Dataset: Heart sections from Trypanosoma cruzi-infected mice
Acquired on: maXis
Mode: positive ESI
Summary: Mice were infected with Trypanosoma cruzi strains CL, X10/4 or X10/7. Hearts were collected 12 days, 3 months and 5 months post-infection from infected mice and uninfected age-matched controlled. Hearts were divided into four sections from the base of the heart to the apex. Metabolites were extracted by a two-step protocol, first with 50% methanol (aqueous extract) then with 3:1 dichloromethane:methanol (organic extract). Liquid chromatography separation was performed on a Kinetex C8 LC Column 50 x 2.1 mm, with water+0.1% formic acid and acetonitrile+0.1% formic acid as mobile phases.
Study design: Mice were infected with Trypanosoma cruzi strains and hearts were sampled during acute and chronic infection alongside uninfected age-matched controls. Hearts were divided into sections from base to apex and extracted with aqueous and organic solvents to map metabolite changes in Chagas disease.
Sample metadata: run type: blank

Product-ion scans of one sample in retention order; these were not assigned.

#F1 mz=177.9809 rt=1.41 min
[84.9618,7] [86.0018,10] [91.0557,100] [93.0368,6] [93.0721,8]
[95.0097,24] [100.9445,7] [104.0156,9] [109.0251,10] [117.0167,4]
[119.0513,27] [122.0217,8] [125.9611,7] [131.0053,8] [131.9981,4]
[133.0222,8] [135.1219,10] [149.0228,9] [151.0734,11] [160.0891,8]
[168.0080,4] [173.0007,4]

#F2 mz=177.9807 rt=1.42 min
[74.9759,9] [91.0549,100] [95.0125,32] [97.9676,5] [103.9394,8]
[104.0135,10] [107.9508,8] [108.9603,19] [118.9430,10] [119.0493,23]
[122.0221,7] [130.9253,7] [131.9736,8] [132.9749,10] [135.9456,7]
[139.9618,4] [143.9775,6] [149.0162,20] [150.9758,6] [153.0069,7]
[154.9445,17] [159.0200,8]

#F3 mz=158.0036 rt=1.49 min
[78.9977,42] [90.9557,18] [97.0091,100] [97.9704,11] [108.9600,13]
[113.9610,5] [115.0223,15] [117.0235,12] [125.0000,23] [131.9760,7]

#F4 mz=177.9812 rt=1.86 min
[86.0049,7] [88.9526,13] [90.8999,10] [91.0565,100] [91.9095,18]
[95.0119,42] [99.0075,12] [102.9710,12] [106.0120,13] [108.9619,11]
[119.0505,25] [126.9238,10] [131.0864,12] [137.9599,9] [143.9734,10]
[148.9912,7] [149.0249,12] [149.9393,9] [152.9724,12] [154.9117,9]
[154.9860,7] [171.0026,7]

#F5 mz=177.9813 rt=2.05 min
[74.9313,12] [76.9290,12] [81.0016,12] [84.9600,14] [86.0034,5]
[90.9465,13] [91.0572,100] [92.0597,8] [95.0100,36] [102.9707,11]
[108.9598,17] [114.9808,8] [119.0512,69] [120.9787,7] [122.0160,6]
[163.0698,6] [174.9850,9]

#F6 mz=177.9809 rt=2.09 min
[91.0542,100] [91.1088,10] [95.0137,7] [99.0011,4] [105.9937,8]
[107.9519,4] [116.9670,5] [119.0528,18] [120.9794,6] [122.0192,7]
[149.0198,5] [172.9586,7]

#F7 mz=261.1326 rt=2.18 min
[103.0081,12] [124.0856,8] [125.9626,9] [130.0612,7] [132.0492,12]
[134.0612,12] [151.0300,8] [153.0218,8] [169.9478,8] [175.0282,13]
[181.0639,9] [182.9250,8] [190.0248,10] [197.9207,11] [198.0921,11]
[199.1107,10] [200.8970,15] [209.1308,9] [218.0968,5] [261.1334,100]

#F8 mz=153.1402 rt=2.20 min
[80.9904,10] [88.9458,9] [95.0510,9] [96.0807,24] [110.9146,29]
[125.0896,13] [131.9736,9] [148.0283,15] [153.1406,100]

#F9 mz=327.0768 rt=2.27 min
[82.0321,11] [89.0643,8] [106.0546,12] [108.0669,39] [125.0254,7]
[133.0621,8] [134.0493,100] [135.0550,21] [148.0844,8] [149.0713,16]
[161.0674,8] [173.0606,8] [175.0768,32] [192.9096,9] [200.0677,9]
[207.0920,8] [231.0843,6] [232.1065,10] [247.1206,76] [248.1210,9]
[279.0627,7] [289.1234,6]

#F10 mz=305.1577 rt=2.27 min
[81.0714,18] [94.9592,16] [95.0863,12] [108.0773,12] [119.0035,13]
[121.0506,12] [149.0218,18] [156.9881,14] [157.0154,15] [167.9863,14]
[168.9791,23] [176.9860,14] [177.0740,12] [185.0990,19] [198.9425,12]
[199.8683,14] [199.9894,13] [202.9671,18] [207.0102,14] [227.0698,18]
[288.2359,15] [305.1573,100]

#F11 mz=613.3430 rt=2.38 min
[85.0125,6] [86.0979,11] [110.0757,8] [129.0973,6] [167.0845,6]
[217.0161,7] [221.0674,8] [230.0795,9] [233.0376,6] [292.1252,7]
[312.3430,6] [324.1210,7] [375.2295,8] [403.1304,8] [439.0351,6]
[440.1081,7] [496.1904,6] [533.9894,7] [566.1152,6] [583.5702,6]
[611.2816,8] [613.3385,100]

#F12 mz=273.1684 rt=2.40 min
[84.9597,9] [91.0569,10] [95.0181,15] [103.0517,4] [105.0688,6]
[110.1020,5] [118.9947,8] [123.0877,9] [127.0107,9] [139.9488,6]
[159.0039,9] [164.9921,9] [173.0052,7] [174.1139,7] [202.1102,5]
[231.1738,4] [255.9639,5] [270.9524,5] [273.1700,100]

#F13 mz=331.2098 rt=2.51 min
[86.9762,8] [90.9009,13] [98.9868,11] [116.9631,11] [119.0510,8]
[123.0239,10] [135.0847,12] [147.0684,10] [147.0917,9] [166.9479,21]
[169.0869,8] [182.9605,15] [184.9612,23] [194.9309,11] [202.9629,9]
[213.0438,10] [226.8976,9] [271.0368,13] [277.0717,11] [277.7051,8]
[283.9067,11] [331.2104,100]

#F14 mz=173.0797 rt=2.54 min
[90.9053,100] [92.9331,14] [97.0076,12] [99.0039,17] [105.0372,8]
[108.9164,44] [118.9426,16] [122.0229,8] [126.9255,10] [140.0280,5]
[149.9409,23] [150.0147,12] [165.0183,11]

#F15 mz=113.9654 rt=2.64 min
[89.9580,8] [90.9492,100] [91.9484,3] [100.9447,10] [108.9594,41]
[109.0135,7] [113.9651,15]

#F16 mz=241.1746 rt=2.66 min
[83.0847,5] [90.9530,4] [107.0480,4] [111.0382,4] [113.0176,62]
[114.0193,4] [115.9231,4] [124.9963,7] [129.0501,100] [131.0263,8]
[131.0445,8] [132.9620,5] [135.0389,6] [135.1210,4] [143.0751,5]
[145.0436,19] [147.0438,3] [153.1198,3] [169.0717,4] [173.9911,4]
[225.1416,4] [241.1747,29]

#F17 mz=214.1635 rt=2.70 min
[75.0280,40] [79.0222,100] [81.0726,19] [90.9062,22] [91.0560,17]
[92.8998,13] [95.0187,34] [102.9737,11] [103.0566,18] [108.9137,28]
[109.0575,20] [117.0741,19] [123.1159,19] [125.9727,16] [129.0526,14]
[131.0872,12] [131.9306,14] [149.9463,43] [167.9523,19] [168.9543,11]
[191.1543,16] [197.0883,15]

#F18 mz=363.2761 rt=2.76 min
[74.9762,4] [77.0415,4] [93.0388,26] [94.0386,4] [133.9981,6]
[139.0241,4] [153.0040,13] [155.0229,17] [156.0303,5] [157.0063,12]
[162.0389,5] [171.0156,100] [189.0278,5] [211.9534,5] [228.9445,6]
[230.8917,4] [264.1213,7] [267.1345,5] [271.2732,5] [321.0593,5]
[339.2165,4] [340.2331,6]

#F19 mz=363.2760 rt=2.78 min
[75.0290,14] [137.0105,10] [139.0269,13] [140.0318,14] [153.0045,36]
[155.0218,32] [168.9873,7] [169.9538,8] [171.0144,100] [175.0128,7]
[189.0332,11] [189.1268,7] [202.9705,7] [216.8691,9] [220.9394,8]
[225.9776,7] [251.1484,11] [253.1539,7] [254.9347,8] [256.9613,9]
[307.1574,9] [321.0580,7]

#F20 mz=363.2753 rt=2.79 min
[75.0268,12] [93.0383,5] [137.0093,19] [138.9871,9] [153.0063,23]
[155.0207,42] [156.0197,6] [157.0009,19] [165.0012,5] [166.9460,7]
[170.9386,5] [171.0158,100] [172.0241,9] [186.9957,6] [189.0264,14]
[194.0290,5] [206.9373,8] [215.0253,8] [243.1181,9] [251.1457,6]
[266.2101,6] [347.2661,6]

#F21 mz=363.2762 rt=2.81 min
[75.0299,3] [79.0249,4] [93.0386,4] [121.0166,5] [133.9678,4]
[137.0094,13] [137.9691,5] [153.0050,13] [155.0211,23] [156.0197,6]
[156.9989,11] [171.0159,100] [173.0153,3] [173.9848,3] [175.0099,7]
[180.9827,3] [184.9510,3] [202.9650,3] [207.0466,3] [251.1532,6]
[289.0646,4] [337.0274,3]

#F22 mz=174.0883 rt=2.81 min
[90.9050,100] [91.0603,9] [92.9001,36] [95.0148,16] [108.9150,27]
[109.9184,8] [110.9090,9] [126.9257,52] [127.9247,12] [128.9229,18]
[131.9319,17] [132.0048,8] [146.9332,10] [149.9413,30] [167.9487,11]

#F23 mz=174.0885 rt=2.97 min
[79.0213,11] [84.9622,10] [85.9462,14] [90.9042,100] [91.9062,5]
[92.9041,8] [95.0113,11] [99.0046,15] [108.9178,41] [110.0614,10]
[114.9350,12] [126.9259,23] [132.9568,10] [133.9299,8] [144.9315,10]
[147.0799,9] [149.9434,53] [150.0145,17] [150.9450,9] [151.9427,10]
[167.9515,18] [169.9464,11]

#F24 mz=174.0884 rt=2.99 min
[79.0217,16] [81.0002,10] [84.9629,9] [86.0979,14] [90.9047,100]
[91.1264,3] [91.9061,11] [95.0073,10] [99.0064,12] [100.0184,6]
[108.9141,25] [108.9600,10] [110.9129,9] [113.9560,7] [118.9116,7]
[124.0766,7] [126.9268,41] [144.9380,18] [149.9395,4] [151.9333,12]
[167.9527,14] [171.0588,10]

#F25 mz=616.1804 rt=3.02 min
[88.9547,10] [115.9599,16] [133.9697,15] [134.0102,10] [139.0314,10]
[151.9798,24] [171.0295,10] [218.0063,12] [293.0234,12] [350.8297,13]
[381.0425,10] [399.0560,11] [483.1245,29] [484.1280,19] [496.1476,17]
[497.1444,32] [498.1477,100] [499.1525,33] [555.1796,13] [557.1595,78]
[558.1691,25] [616.1758,35]

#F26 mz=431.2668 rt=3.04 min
[81.0707,27] [100.0120,26] [113.9649,15] [115.9614,18] [126.9780,15]
[130.9345,20] [168.9809,27] [170.9461,18] [202.9671,23] [224.1008,20]
[226.0177,18] [239.1603,15] [242.8692,15] [243.9675,17] [253.9325,20]
[287.1999,15] [288.1555,16] [311.0246,15] [313.2079,16] [355.8901,17]
[396.1494,14] [431.2623,100]

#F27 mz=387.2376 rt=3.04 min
[81.0497,7] [136.9453,9] [137.0150,13] [139.0243,6] [151.0666,6]
[153.0020,7] [155.0200,20] [156.9969,7] [171.0142,100] [173.0192,10]
[177.0215,7] [178.0315,6] [200.1033,10] [202.9609,8] [229.1078,14]
[231.1216,14] [244.9632,7] [251.1569,6] [267.1466,13] [285.1406,6]
[312.0877,7] [387.2357,60]

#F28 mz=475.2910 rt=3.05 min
[89.0529,8] [118.9825,8] [148.9746,7] [151.9726,14] [188.9947,6]
[199.0909,7] [233.1407,6] [242.7728,9] [244.9624,17] [259.8861,6]
[260.9557,9] [261.9977,7] [284.0650,7] [292.9358,9] [305.0378,10]
[329.2045,7] [332.7882,6] [372.1134,6] [374.9871,6] [425.0551,7]
[473.2805,9] [475.2921,100]

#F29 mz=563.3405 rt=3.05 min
[84.0838,10] [157.1056,8] [171.1412,11] [179.9671,11] [185.0824,11]
[190.0177,11] [212.0743,9] [212.0979,9] [249.0522,9] [251.0261,9]
[261.9830,8] [275.9768,11] [287.9784,8] [300.9895,10] [311.0269,8]
[321.0134,14] [322.0623,10] [383.1327,9] [389.7827,9] [409.7555,10]
[470.7627,8] [563.3405,100]

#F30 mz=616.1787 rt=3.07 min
[108.9575,8] [112.9932,10] [133.0747,9] [133.9640,11] [148.1088,7]
[167.0925,12] [171.1421,11] [209.1057,8] [284.2102,9] [299.0764,7]
[312.9972,8] [324.0801,8] [426.8164,8] [468.1038,15] [497.1391,29]
[498.1508,100] [512.6684,8] [537.0556,10] [557.1647,42] [558.1691,15]
[614.1844,9] [616.1738,24]

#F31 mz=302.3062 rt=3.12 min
[84.9600,6] [88.0697,14] [106.0849,38] [128.9237,6] [129.0032,12]
[131.0054,16] [147.9572,14] [149.9422,11] [166.9879,13] [167.9537,14]
[168.9728,13] [171.0190,10] [200.0352,14] [204.1741,14] [205.0416,15]
[215.8976,13] [237.0221,14] [255.1593,16] [264.9092,12] [266.0315,8]
[302.3093,100]

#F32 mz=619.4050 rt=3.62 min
[90.9514,4] [97.1049,4] [133.9718,7] [204.0598,4] [205.8777,6]
[228.2101,8] [235.8758,4] [244.9949,6] [245.8678,5] [246.9260,4]
[278.9444,4] [346.9736,4] [466.6698,6] [484.1372,6] [497.1409,14]
[498.1518,17] [499.1543,7] [508.1812,4] [616.1726,5] [616.2147,4]
[617.1727,9] [619.4003,100]

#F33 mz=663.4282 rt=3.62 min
[86.0997,3] [132.0908,3] [136.0654,4] [164.9935,3] [172.9914,3]
[183.0960,3] [188.9260,4] [227.2041,4] [228.2050,2] [233.0156,3]
[295.1351,3] [398.0277,3] [411.7467,2] [440.2142,2] [445.7950,3]
[463.2565,3] [585.5201,3] [602.4614,3] [605.1627,3] [611.0499,4]
[654.2147,3] [663.4310,100]

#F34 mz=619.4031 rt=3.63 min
[123.0809,9] [131.9678,9] [163.0779,11] [192.9532,11] [226.0300,13]
[226.8935,8] [243.9419,7] [244.0380,11] [263.0864,11] [277.9855,11]
[279.0954,7] [291.1812,7] [357.2202,7] [419.3477,9] [483.1143,9]
[498.1508,18] [500.1438,7] [542.1338,9] [588.9862,7] [616.1788,17]
[617.1811,8] [619.4054,100]

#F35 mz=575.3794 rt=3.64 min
[83.0872,10] [103.0057,9] [121.0402,10] [142.0749,10] [159.9826,6]
[164.1173,11] [181.9420,8] [213.2185,17] [217.9632,9] [254.9236,9]
[310.0158,11] [311.0421,6] [321.8668,11] [375.2035,10] [392.1353,6]
[397.0680,7] [426.2292,8] [505.0918,9] [537.9716,10] [542.9391,10]
[568.2059,9] [575.3777,100]

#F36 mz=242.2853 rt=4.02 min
[82.0526,22] [90.9462,11] [118.9466,29] [129.0516,36] [131.9708,8]
[134.0481,17] [140.9243,15] [145.0385,16] [147.0296,25] [171.0167,11]
[178.9613,20] [183.0770,17] [183.9578,15] [193.8922,22] [196.9739,16]
[220.9736,17] [242.2856,100]

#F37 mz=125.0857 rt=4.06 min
[74.9379,31] [82.0535,44] [83.0620,71] [83.0875,74] [84.0517,100]
[92.9512,36] [99.0061,37] [107.0611,41] [116.9741,46] [119.9555,49]

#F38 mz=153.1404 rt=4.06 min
[92.0608,3] [96.0802,9] [110.0716,11] [110.9150,19] [116.0576,11]
[123.0769,7] [125.1062,11] [153.1419,100]

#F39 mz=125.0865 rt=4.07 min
[83.0622,100] [84.0507,28] [101.9386,15] [116.9726,93]

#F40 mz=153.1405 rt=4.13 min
[92.9484,6] [110.0864,12] [124.0882,6] [125.0729,5] [151.1609,8]
[153.1407,100]

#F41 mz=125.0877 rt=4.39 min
[80.0517,46] [83.0606,54] [84.0550,50] [92.9488,61] [107.0639,52]
[108.0456,78] [109.0770,100] [110.9625,67]

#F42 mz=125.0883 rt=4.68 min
[82.9420,30] [83.0633,100] [97.0475,22] [97.0767,17] [99.9481,12]
[101.9499,61] [107.0638,15]

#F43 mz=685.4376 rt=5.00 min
[87.0479,11] [125.0022,7] [133.9760,10] [139.0492,6] [141.1662,5]
[145.1001,5] [147.1198,8] [156.0861,5] [178.9925,9] [184.0724,4]
[231.0185,5] [293.0714,6] [310.3109,6] [357.9962,8] [383.1422,4]
[450.6995,4] [461.9991,5] [553.3545,6] [554.2229,6] [562.8204,4]
[597.9341,5] [685.4338,100]

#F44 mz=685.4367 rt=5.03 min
[75.0468,2] [87.0436,2] [145.0760,2] [148.1217,2] [184.0696,2]
[215.0771,2] [252.0518,2] [254.9629,2] [270.9379,2] [293.8925,2]
[299.0439,2] [327.0822,3] [383.1592,4] [383.9019,2] [384.1263,2]
[385.1688,2] [441.2955,2] [495.2717,2] [496.2688,6] [538.1440,2]
[576.3273,2] [685.4363,100]

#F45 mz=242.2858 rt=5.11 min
[81.0702,13] [88.0183,11] [88.0780,9] [90.9497,15] [95.0227,13]
[98.9884,9] [99.0219,9] [113.0281,12] [114.0150,9] [118.0351,9]
[119.0326,11] [119.0595,8] [129.0469,35] [132.0285,11] [133.0238,8]
[134.0533,9] [134.0746,8] [146.0462,9] [178.9621,9] [206.8893,8]
[225.1467,9] [242.2878,100]

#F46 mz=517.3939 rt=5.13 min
[109.1070,14] [137.0191,13] [183.0000,20] [183.9958,18] [197.0134,97]
[198.0126,26] [198.9922,34] [210.9943,21] [213.0056,76] [214.9930,34]
[215.0258,20] [215.9856,20] [217.0020,72] [229.0027,100] [231.0182,70]
[232.0171,31] [232.9974,52] [247.0113,86] [248.0210,17] [248.9983,20]
[515.3453,46] [517.3907,13]

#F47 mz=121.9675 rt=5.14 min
[75.9496,8] [80.0519,21] [80.9428,22] [90.9548,9] [94.0697,8]
[98.9500,14] [99.9485,7] [107.0161,10] [108.9465,8] [116.0230,8]
[117.9597,9] [118.9668,8] [119.9651,6] [121.9679,100]

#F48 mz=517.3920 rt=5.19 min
[151.0288,14] [179.0536,11] [180.0021,15] [180.9813,12] [182.9963,13]
[184.8961,20] [194.9986,12] [197.0135,100] [198.0090,37] [198.9947,41]
[199.9896,15] [213.0095,41] [214.9840,31] [215.0108,26] [215.9865,15]
[216.9971,40] [229.0011,58] [231.0206,48] [232.9980,59] [247.0107,64]
[515.3618,21] [517.3887,16]

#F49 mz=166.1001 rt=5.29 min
[83.0630,10] [84.0452,4] [107.0643,4] [116.9781,12] [118.9505,4]
[120.0845,5] [121.0797,6] [122.0904,5] [124.0891,100] [125.0704,4]
[125.0894,13] [148.0829,4] [166.1016,18]

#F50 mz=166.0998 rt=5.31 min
[83.0637,27] [84.0465,17] [95.0265,10] [106.0699,9] [107.0716,3]
[116.9720,9] [119.9553,11] [121.0831,8] [122.0851,11] [123.0974,7]
[124.0880,100] [125.0074,9] [125.0706,13] [148.0865,8] [149.0769,10]
[166.0961,9]

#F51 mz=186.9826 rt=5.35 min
[90.9428,4] [102.9485,16] [106.9041,9] [116.9734,13] [118.8632,11]
[118.9679,100] [119.9465,12] [119.9744,38] [134.9638,10] [148.0919,17]
[150.9662,17] [159.0900,14] [161.1559,11]

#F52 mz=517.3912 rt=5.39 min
[180.9817,13] [194.9971,30] [196.9760,14] [197.0120,81] [198.9895,23]
[199.9941,22] [213.0100,73] [214.9886,40] [215.0271,17] [217.0054,23]
[218.0030,14] [222.0092,15] [229.0046,65] [230.0044,15] [231.0192,47]
[232.9965,100] [234.0004,19] [247.0139,81] [248.0064,17] [295.1201,15]
[515.3516,15] [517.3971,17]

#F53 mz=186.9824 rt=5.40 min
[95.9522,26] [107.0627,12] [116.9715,21] [118.9693,100] [119.9764,43]
[120.9741,14] [122.9389,19] [129.9698,17] [136.9548,9] [137.9874,14]
[150.9662,15] [154.9649,12] [161.1076,16]

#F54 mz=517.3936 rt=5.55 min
[182.9986,8] [194.9952,9] [197.0124,45] [198.9944,32] [199.9942,9]
[200.9911,7] [202.0064,8] [213.0090,72] [214.9872,54] [215.0279,15]
[217.0043,34] [229.0000,48] [230.0032,13] [231.0193,24] [232.9998,48]
[235.0080,9] [239.0404,7] [247.0121,100] [248.9935,9] [296.1181,7]
[515.3514,24] [517.3910,47]

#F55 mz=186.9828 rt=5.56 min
[77.9394,8] [90.9468,5] [92.0617,14] [94.0673,9] [95.9529,12]
[96.0820,4] [96.9585,5] [104.9517,9] [106.9046,7] [107.0550,9]
[109.0669,10] [117.9621,7] [117.9805,31] [118.9684,100] [119.0640,8]
[119.9184,5] [119.9774,25] [120.9627,10] [122.9673,17] [130.0694,15]
[147.0894,8] [162.9756,8]

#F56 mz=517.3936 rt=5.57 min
[179.0034,17] [180.9776,13] [182.9921,16] [195.0001,29] [196.9718,24]
[197.0114,100] [198.0153,16] [198.9931,28] [210.9897,28] [213.0081,44]
[214.9912,42] [216.9999,21] [229.0014,63] [230.0047,33] [230.9751,14]
[231.0180,20] [232.9982,44] [234.0008,15] [247.0129,54] [515.3129,21]
[515.3568,23] [517.3928,20]

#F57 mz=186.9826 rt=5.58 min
[81.0570,12] [81.0698,8] [82.0670,10] [93.9386,9] [95.9510,16]
[104.9514,6] [105.9478,10] [107.0612,8] [116.9719,9] [118.9690,100]
[119.9720,15] [128.9683,9] [144.0598,10] [147.9620,9] [163.9621,4]
[170.0957,8] [176.9753,10] [179.0387,10]

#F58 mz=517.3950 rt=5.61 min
[171.0145,10] [182.9990,16] [194.9980,20] [196.9751,18] [197.0124,95]
[198.9943,52] [199.9908,15] [213.0080,74] [214.9837,27] [217.0028,25]
[218.0068,12] [229.0035,100] [230.0016,25] [230.9748,10] [231.0158,38]
[232.9986,51] [247.0110,76] [248.0071,19] [248.9941,31] [330.1394,12]
[515.3671,16] [517.3939,14]

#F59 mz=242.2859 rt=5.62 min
[93.9566,12] [95.0818,13] [102.9449,14] [107.9517,15] [108.0629,13]
[113.0175,27] [116.9747,14] [129.0490,72] [132.0709,14] [133.0764,12]
[133.9784,27] [145.0313,13] [147.0396,49] [150.0628,18] [158.0983,12]
[159.0925,12] [167.0993,13] [171.0032,13] [183.0826,18] [184.0828,13]
[188.1203,21] [242.2892,100]

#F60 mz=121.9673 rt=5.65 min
[79.9590,11] [99.9499,12] [119.9695,7] [121.9673,100]

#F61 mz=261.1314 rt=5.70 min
[92.9495,18] [126.9716,14] [148.1162,21] [188.1194,14] [203.0894,14]
[215.1512,5] [229.1485,15] [231.8898,6] [246.9057,14] [259.1255,12]
[261.1320,100]

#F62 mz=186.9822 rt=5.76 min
[84.9600,10] [91.0516,9] [93.0475,15] [93.0617,12] [112.9554,10]
[117.9701,11] [118.9698,100] [119.9751,34] [122.9631,12] [129.9711,6]
[130.0416,17] [136.9757,10] [146.0700,10] [147.0959,14] [149.9676,12]
[150.0674,12] [150.9577,21] [163.9811,12]

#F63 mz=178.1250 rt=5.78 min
[91.0567,100] [93.0688,16] [94.9004,32] [95.0056,5] [99.0606,12]
[112.9093,5] [114.9047,8] [116.9720,7] [120.0555,7] [130.9243,12]
[132.0552,12] [135.9241,6] [136.0865,29] [137.0947,17] [147.0641,12]
[148.1020,17] [153.0667,15] [153.9420,16] [160.0478,16] [171.9468,17]
[178.1253,84]
